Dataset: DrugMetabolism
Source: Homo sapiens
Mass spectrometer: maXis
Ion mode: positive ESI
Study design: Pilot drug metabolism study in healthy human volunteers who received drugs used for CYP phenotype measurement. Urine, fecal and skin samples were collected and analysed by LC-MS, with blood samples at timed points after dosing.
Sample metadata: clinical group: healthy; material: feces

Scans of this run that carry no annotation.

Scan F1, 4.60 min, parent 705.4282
  365.1364|100
  366.1394|20
  705.4216|14

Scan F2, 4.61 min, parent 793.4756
  188.0997|3
  221.1410|3
  265.1667|4
  365.1398|3
  441.7419|3
  750.4201|3
  790.4575|4
  790.9936|13
  791.5006|10
  793.4731|100

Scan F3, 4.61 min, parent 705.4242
  365.1363|100
  366.1393|19
  702.9426|4
  703.4428|4
  705.4218|43

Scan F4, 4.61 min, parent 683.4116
  89.0544|2
  133.0835|4
  177.1123|4
  221.1382|2
  365.1365|6
  366.1395|5
  680.4008|2
  680.9329|5
  681.4297|6
  683.4092|100

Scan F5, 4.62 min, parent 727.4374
  131.0659|1
  133.0843|2
  177.1102|3
  221.1380|1
  265.1643|2
  291.2336|2
  724.4201|1
  724.9555|9
  725.4594|7
  727.4346|100

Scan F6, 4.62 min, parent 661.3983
  89.0556|2
  133.0829|4
  177.1106|4
  221.1378|2
  291.2333|3
  365.1353|8
  658.3853|2
  658.9131|6
  659.4247|4
  661.3960|100

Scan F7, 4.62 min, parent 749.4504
  89.0572|2
  133.0838|6
  177.1094|4
  221.1312|2
  291.2292|3
  716.4462|2
  746.4382|2
  746.9672|8
  747.4719|9
  749.4472|100

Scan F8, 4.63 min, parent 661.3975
  89.0555|2
  133.0827|5
  177.1076|3
  221.1363|2
  291.2296|2
  365.1356|4
  658.3842|2
  658.9169|5
  659.4172|6
  661.3962|100

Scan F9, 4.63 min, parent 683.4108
  89.0554|2
  121.0613|1
  133.0833|3
  177.1111|2
  291.2307|2
  365.1353|2
  366.1393|4
  680.9285|7
  681.4329|4
  683.4088|100

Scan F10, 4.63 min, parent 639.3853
  89.0548|2
  133.0836|2
  165.0891|1
  177.1100|3
  221.1366|1
  339.1583|2
  636.3771|2
  636.9057|5
  637.4046|3
  639.3823|100

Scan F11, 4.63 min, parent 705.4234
  133.0836|3
  177.1091|3
  199.1227|1
  221.1360|2
  243.1492|2
  365.1368|26
  366.1398|4
  702.9376|4
  703.4418|5
  705.4218|100

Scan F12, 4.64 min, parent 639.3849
  89.0544|3
  133.0831|3
  177.1103|2
  199.1205|2
  291.2310|2
  339.1608|2
  636.3747|3
  636.9046|4
  637.4006|4
  639.3823|100

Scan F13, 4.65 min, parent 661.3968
  133.0831|4
  144.0728|1
  177.1093|2
  365.1372|1
  650.4059|2
  658.3835|1
  658.9141|5
  659.3931|3
  659.4136|3
  661.3962|100

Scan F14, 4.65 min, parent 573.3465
  89.0536|2
  133.0842|3
  177.1111|4
  199.1239|3
  247.2062|2
  570.3311|2
  570.8581|3
  571.3347|2
  571.3622|2
  573.3431|100

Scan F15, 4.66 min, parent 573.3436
  89.0550|3
  133.0823|5
  166.0888|2
  177.1113|3
  247.2028|2
  570.3380|3
  570.6653|2
  570.8663|4
  571.3615|3
  573.3425|100

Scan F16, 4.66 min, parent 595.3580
  89.0555|3
  133.0842|2
  177.1103|3
  199.1245|1
  247.2052|1
  291.2302|1
  592.3439|3
  592.8812|3
  593.3774|2
  595.3569|100

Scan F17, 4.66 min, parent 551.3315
  121.0582|2
  133.0832|3
  177.1117|4
  254.1385|2
  291.2337|2
  548.3235|3
  548.8224|2
  548.8536|2
  549.3365|3
  551.3303|100

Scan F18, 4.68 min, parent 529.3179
  121.0621|3
  133.0824|5
  291.2311|3
  455.2548|3
  526.3113|3
  526.6397|5
  526.9883|2
  527.3232|4
  527.6467|3
  529.3165|100

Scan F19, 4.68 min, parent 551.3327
  85.0975|2
  89.0534|3
  133.0849|4
  221.1346|2
  455.7584|2
  477.2680|2
  548.3197|3
  548.8594|2
  549.3517|5
  551.3301|100

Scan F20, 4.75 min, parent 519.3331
  517.3707|100
  519.3326|52

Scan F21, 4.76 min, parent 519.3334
  517.3708|100
  519.3337|68

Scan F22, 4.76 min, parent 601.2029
  89.0521|1
  133.0832|2
  137.0919|1
  173.0843|1
  233.0790|2
  234.0798|1
  381.0956|9
  479.1773|2
  562.3311|2
  601.2044|100

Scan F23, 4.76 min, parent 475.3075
  473.3448|100
  475.3060|74

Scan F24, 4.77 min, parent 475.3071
  133.0836|4
  473.3459|76
  475.3064|100

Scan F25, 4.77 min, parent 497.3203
  80.0493|2
  85.0963|2
  89.0553|3
  133.0844|5
  177.1111|3
  327.2027|2
  486.3282|2
  494.3099|3
  494.8131|1
  497.3200|100

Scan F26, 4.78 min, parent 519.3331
  517.3716|86
  519.3317|100

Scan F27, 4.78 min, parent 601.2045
  89.0527|2
  133.0869|1
  154.9333|1
  177.1099|1
  233.0669|2
  381.0914|9
  382.1022|2
  479.1654|3
  480.1632|2
  601.2059|100

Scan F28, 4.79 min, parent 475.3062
  89.0554|3
  133.0818|4
  177.1098|3
  472.7988|2
  473.3452|51
  475.3060|100

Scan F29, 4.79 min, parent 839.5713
  133.0795|1
  835.6082|1
  837.5421|1
  839.5696|100

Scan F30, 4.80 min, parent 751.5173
  748.5681|1
  751.5180|100

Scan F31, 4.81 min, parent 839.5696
  835.6154|1
  836.6135|1
  837.5499|1
  837.6199|1
  839.5692|100

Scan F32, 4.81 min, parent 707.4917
  704.5485|1
  707.4917|100

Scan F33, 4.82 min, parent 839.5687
  835.6130|2
  836.6291|1
  837.5529|1
  839.5701|100

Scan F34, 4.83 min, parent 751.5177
  747.5660|1
  751.5176|100

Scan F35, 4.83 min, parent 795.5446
  791.5969|1
  795.5441|100

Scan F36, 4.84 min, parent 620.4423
  331.9528|2
  393.9713|2
  477.9898|3
  540.0065|7
  541.0161|2
  558.0165|3
  620.4434|100

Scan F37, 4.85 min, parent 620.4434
  393.9701|2
  477.9879|2
  540.0051|8
  558.0192|3
  620.4431|100

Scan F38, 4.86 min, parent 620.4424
  477.9885|2
  540.0073|6
  558.0140|2
  620.4432|100

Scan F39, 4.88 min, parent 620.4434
  475.9947|2
  477.9896|2
  540.0035|7
  558.0175|3
  620.4423|100

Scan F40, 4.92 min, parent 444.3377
  315.0977|4
  333.1077|3
  389.1714|7
  444.3389|100

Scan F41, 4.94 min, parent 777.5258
  355.2818|100
  356.2845|21
  389.1674|5
  445.2345|100
  446.2326|19

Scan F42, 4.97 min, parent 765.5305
  157.0065|2
  196.1052|2
  334.1163|2
  385.1803|2
  411.2864|2
  553.4361|2
  609.3179|2
  761.5102|2
  763.5038|2
  765.5353|100

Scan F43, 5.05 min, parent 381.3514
  81.0672|7
  131.0817|7
  157.1063|10
  157.1552|8
  159.1169|8
  163.1138|6
  172.1151|8
  177.1537|8
  189.1762|9
  381.3553|100

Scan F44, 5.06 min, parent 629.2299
  261.1082|21
  373.2156|26
  399.3538|25
  409.1316|22
  429.3643|21
  445.3617|35
  446.3687|35
  626.3674|22
  627.4467|22
  629.2350|100

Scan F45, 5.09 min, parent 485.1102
  93.0296|8
  187.0410|8
  229.1201|6
  326.2758|7
  333.2738|8
  365.1249|7
  381.3112|11
  469.3303|70
  470.3382|32
  485.1163|100

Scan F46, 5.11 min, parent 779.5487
  290.0238|5
  335.1628|5
  451.2657|10
  484.2135|6
  657.7873|6
  763.2665|5
  775.5170|6
  776.6397|6
  777.5427|8
  779.5481|100

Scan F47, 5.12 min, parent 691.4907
  248.9001|4
  319.1619|4
  480.0922|5
  566.3918|4
  631.4195|15
  643.4269|4
  668.8978|4
  688.4502|4
  689.4251|4
  691.4988|100

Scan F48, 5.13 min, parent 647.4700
  333.2038|7
  337.1057|34
  352.2247|5
  414.2561|4
  458.3269|5
  465.3185|5
  644.0024|10
  644.4423|8
  645.4409|9
  647.4719|100

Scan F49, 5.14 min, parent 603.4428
  191.1038|3
  265.1163|4
  277.0935|5
  291.2396|3
  337.0912|4
  517.0347|4
  600.8866|7
  601.2979|4
  601.4277|4
  603.4424|100

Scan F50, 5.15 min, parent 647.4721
  195.1717|4
  257.0279|4
  321.2490|4
  325.1996|5
  329.1779|4
  337.1111|31
  644.0139|6
  645.0157|5
  645.3943|5
  647.4746|100

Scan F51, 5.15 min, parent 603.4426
  291.2035|4
  320.0011|4
  383.3242|5
  421.3365|4
  423.2728|5
  511.3896|5
  600.3174|4
  600.4042|4
  601.4200|7
  603.4445|100

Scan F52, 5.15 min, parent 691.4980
  201.1023|5
  365.3108|5
  377.3025|5
  529.4385|5
  596.2453|5
  631.4220|6
  689.4050|7
  689.4666|8
  689.7609|5
  691.4968|100

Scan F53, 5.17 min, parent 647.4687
  159.0994|4
  167.1143|5
  321.2552|4
  337.1031|21
  433.2012|4
  486.3324|4
  644.4198|4
  644.5840|4
  645.4020|14
  647.4734|100

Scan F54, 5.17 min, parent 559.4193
  83.1183|4
  183.1399|3
  347.2233|2
  523.3291|3
  556.3724|4
  557.2852|2
  557.3494|4
  557.4101|9
  557.4621|3
  559.4175|100

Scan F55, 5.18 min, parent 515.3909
  185.1188|3
  330.1320|2
  452.2807|3
  456.2837|4
  472.2411|3
  492.1746|3
  512.3468|3
  513.3311|2
  513.3652|9
  515.3892|100

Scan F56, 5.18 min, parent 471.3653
  201.1629|7
  296.9512|4
  353.2741|5
  383.3409|4
  423.3226|4
  434.0862|4
  453.3251|6
  468.3381|7
  469.3279|9
  471.3654|100

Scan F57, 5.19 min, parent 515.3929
  113.0544|3
  135.1180|3
  237.1414|4
  265.2121|4
  337.1155|3
  359.2800|3
  479.3167|5
  498.3434|3
  513.3544|4
  515.3915|100

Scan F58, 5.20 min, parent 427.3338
  80.0492|100
  101.0425|94
  129.1237|69
  193.1178|81
  217.1670|72
  252.2514|61
  267.2345|61
  290.2173|97
  343.2240|69
  360.1775|72

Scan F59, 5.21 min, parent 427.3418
  99.0847|5
  161.0924|5
  197.1337|3
  263.1589|4
  275.1170|5
  283.2270|4
  355.2514|4
  409.3470|4
  411.3644|4
  427.3381|100

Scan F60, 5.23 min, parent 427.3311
  226.1609|45
  255.0027|41
  271.2023|45
  298.1565|46
  299.2648|36
  340.3163|41
  367.1896|38
  411.3651|100
  412.3730|50
  425.3651|75

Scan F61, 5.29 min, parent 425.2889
  109.0967|3
  125.1355|3
  149.1307|4
  227.9708|3
  365.1335|5
  367.1970|4
  367.3130|5
  385.3096|3
  408.3523|4
  425.2871|100

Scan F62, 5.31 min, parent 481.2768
  89.0530|8
  138.9008|4
  193.1324|6
  209.1169|4
  347.2900|6
  443.3536|26
  444.3610|7
  479.3529|16
  479.5242|6
  481.2774|100

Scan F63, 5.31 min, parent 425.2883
  173.1015|9
  193.1188|5
  251.1848|5
  264.1164|5
  266.0919|5
  347.3037|5
  405.3392|7
  409.3472|6
  411.3565|7
  425.2885|100

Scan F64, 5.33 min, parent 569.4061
  189.0355|9
  189.1142|9
  209.1088|12
  282.2904|14
  453.0809|8
  521.2721|9
  523.2692|9
  567.3394|10
  567.3770|16
  569.4003|100

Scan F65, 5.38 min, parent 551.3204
  436.3209|3
  450.2662|3
  455.3776|3
  458.0355|3
  478.2431|3
  509.3372|3
  535.4164|3
  549.2870|7
  549.3776|8
  551.3196|100

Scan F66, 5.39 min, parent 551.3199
  193.0110|3
  335.2994|4
  353.8980|4
  477.2427|4
  485.2320|3
  491.3300|3
  549.2396|5
  549.3035|15
  549.3804|7
  551.3172|100

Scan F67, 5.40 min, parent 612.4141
  169.1157|13
  209.1948|15
  221.1376|15
  295.2263|15
  451.3244|13
  575.4136|13
  609.4695|16
  610.3394|20
  610.6092|20
  612.4138|100

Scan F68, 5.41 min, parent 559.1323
  243.1735|4
  261.1631|4
  300.9026|4
  355.0693|4
  355.0990|4
  357.0715|5
  556.9597|4
  557.3594|6
  557.4247|4
  559.1319|100

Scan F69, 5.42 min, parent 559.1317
  198.0690|2
  209.1137|3
  224.0659|4
  226.0457|2
  227.0402|3
  300.0738|3
  357.0678|6
  373.1041|6
  545.4889|3
  559.1326|100

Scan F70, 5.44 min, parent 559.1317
  81.0264|9
  123.0830|12
  207.1352|17
  221.1218|8
  299.0664|9
  391.2181|11
  501.1794|9
  557.3383|8
  557.3750|8
  559.1309|100

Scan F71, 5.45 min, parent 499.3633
  163.0724|6
  195.1602|6
  246.0971|8
  271.9380|6
  280.1797|6
  377.1842|6
  480.3740|6
  497.2813|20
  497.3536|15
  499.3584|100

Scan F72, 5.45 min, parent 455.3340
  84.0388|6
  159.0135|6
  271.1330|6
  435.3222|6
  437.3454|14
  452.3264|7
  453.2972|7
  453.3236|10
  453.3519|11
  455.3369|100

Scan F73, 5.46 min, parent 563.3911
  165.0855|31
  207.1339|94
  208.1379|24
  249.1452|33
  251.1301|28
  266.1454|19
  267.1475|19
  298.1413|50
  560.4358|30
  563.3928|100

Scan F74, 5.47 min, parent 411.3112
  113.1258|7
  145.1004|12
  173.1335|7
  177.1217|12
  197.0931|8
  294.1466|8
  315.2478|7
  323.2756|8
  351.2269|9
  411.3093|100

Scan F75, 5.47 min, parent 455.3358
  163.1537|7
  240.1730|8
  304.9618|9
  436.3828|7
  437.3567|13
  438.3395|11
  439.3122|7
  439.3464|9
  453.3349|37
  455.3358|100

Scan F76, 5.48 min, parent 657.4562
  118.0928|10
  136.0444|12
  244.1658|8
  325.8642|11
  493.3236|8
  654.3636|12
  655.4103|13
  655.4429|12
  655.4766|13
  657.4543|100

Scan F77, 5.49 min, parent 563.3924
  165.0866|14
  207.0995|16
  207.1346|100
  208.1359|25
  249.1428|20
  251.1213|42
  267.1572|13
  282.2795|13
  298.1405|41
  309.2762|20

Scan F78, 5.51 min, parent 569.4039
  133.9819|6
  282.2790|7
  317.0053|7
  379.7743|6
  393.2073|8
  529.0225|8
  566.3796|7
  567.2709|9
  567.3846|9
  569.3994|100

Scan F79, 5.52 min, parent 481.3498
  191.0664|8
  195.1031|8
  207.1076|9
  240.0385|9
  359.2724|9
  478.3314|7
  478.3668|12
  479.3016|7
  479.3398|11
  481.3483|100

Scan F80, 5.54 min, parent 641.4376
  165.0796|11
  273.1842|11
  295.2250|14
  304.9316|10
  408.2373|10
  638.4225|14
  638.5027|13
  639.4482|10
  639.5097|14
  641.4417|100

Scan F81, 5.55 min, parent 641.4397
  224.1674|7
  267.0815|8
  345.2329|9
  424.3569|8
  477.3453|7
  609.3846|8
  638.4984|8
  639.4174|10
  639.6591|7
  641.4349|100

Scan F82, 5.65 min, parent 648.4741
  87.0397|6
  117.0858|13
  133.0801|7
  137.1044|12
  175.1297|11
  233.1739|21
  337.1051|100
  412.3668|7
  471.3106|6
  645.4698|8

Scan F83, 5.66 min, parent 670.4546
  159.1137|6
  189.0281|8
  275.1529|7
  457.2667|9
  511.3552|9
  531.2921|6
  667.4205|13
  667.4570|18
  668.5007|16
  670.4519|100

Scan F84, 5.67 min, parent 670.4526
  183.0395|8
  186.1208|7
  214.1349|7
  301.2221|9
  469.2172|8
  667.4741|27
  667.7876|15
  668.1288|10
  668.5704|7
  670.4539|100

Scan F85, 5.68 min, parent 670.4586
  337.1107|13
  391.3091|9
  614.2148|12
  666.4712|9
  667.4439|11
  667.4998|9
  667.5870|10
  667.6542|15
  668.6685|12
  670.4566|100

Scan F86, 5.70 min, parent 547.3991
  191.1425|44
  207.0956|100
  208.0999|64
  221.1141|60
  251.1760|47
  337.1093|95
  485.3736|47
  524.8995|44
  545.3992|48
  547.3926|86

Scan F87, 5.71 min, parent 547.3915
  207.0973|100
  235.1313|33
  249.2129|26
  282.1464|30
  283.1541|36
  331.3027|32
  363.2785|29
  380.2579|34
  524.9311|29
  545.3890|52

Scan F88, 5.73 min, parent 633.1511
  223.0643|5
  227.0386|7
  298.0936|5
  299.0869|4
  301.0565|6
  355.0779|9
  357.0672|8
  373.1044|6
  629.4716|4
  633.1520|100

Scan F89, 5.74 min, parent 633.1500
  223.0628|6
  224.0720|3
  251.1325|2
  299.0744|3
  357.0675|9
  371.0999|7
  373.1042|9
  375.0965|3
  631.4628|5
  633.1495|100

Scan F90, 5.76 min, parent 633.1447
  170.9976|8
  175.1461|7
  206.9024|7
  224.0660|12
  224.1057|7
  337.0969|9
  357.0605|9
  373.0946|15
  571.5527|7
  633.1501|100

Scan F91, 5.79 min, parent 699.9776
  83.0846|13
  121.0997|13
  175.1314|13
  204.1386|16
  215.1426|16
  311.2986|12
  337.1045|30
  671.9157|14
  697.9158|17
  699.9791|100

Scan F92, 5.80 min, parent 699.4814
  302.2041|5
  303.1723|7
  337.1016|6
  453.0633|8
  465.3612|6
  602.3849|5
  626.4411|5
  679.4791|5
  696.4384|8
  699.4796|100

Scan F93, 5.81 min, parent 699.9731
  124.0805|14
  175.1306|12
  212.1362|15
  221.1394|17
  387.1639|13
  465.3819|14
  696.4977|30
  697.0206|20
  698.4725|91
  699.9698|100

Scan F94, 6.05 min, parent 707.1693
  223.0638|5
  355.0662|6
  356.0722|6
  357.0678|10
  371.1010|11
  372.0970|8
  373.1054|11
  374.1015|5
  431.0957|5
  707.1685|100

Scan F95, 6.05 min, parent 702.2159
  223.0644|29
  225.0409|20
  299.0612|28
  355.0688|100
  359.0279|22
  371.1011|61
  372.1009|26
  373.0964|23
  445.1201|57
  447.1145|20

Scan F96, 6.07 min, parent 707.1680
  223.0698|6
  297.0864|6
  356.0737|10
  357.0677|10
  366.1404|6
  371.1031|5
  373.1004|13
  374.1016|7
  431.0787|7
  707.1669|100

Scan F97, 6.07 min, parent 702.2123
  223.0632|66
  281.0496|23
  285.0110|40
  297.0843|27
  355.0701|100
  356.0705|41
  371.0977|43
  372.1005|35
  429.0882|36
  445.1175|48

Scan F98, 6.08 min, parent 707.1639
  167.0519|11
  223.0639|18
  226.0454|11
  357.0628|29
  365.1336|19
  366.1342|21
  371.0558|19
  371.1055|25
  705.3929|12
  707.1692|100

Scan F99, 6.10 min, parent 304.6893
  81.0650|49
  85.0957|46
  139.9837|83
  171.9772|73
  188.1130|87
  234.8875|41
  280.9000|100
  285.1786|42
  298.9099|42
  303.1421|88

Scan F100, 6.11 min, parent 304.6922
  139.9874|39
  171.9755|100
  173.9715|36
  176.0167|32
  234.8906|38
  280.8971|55
  282.8970|30
  285.1874|38
  293.1800|31
  303.1384|56
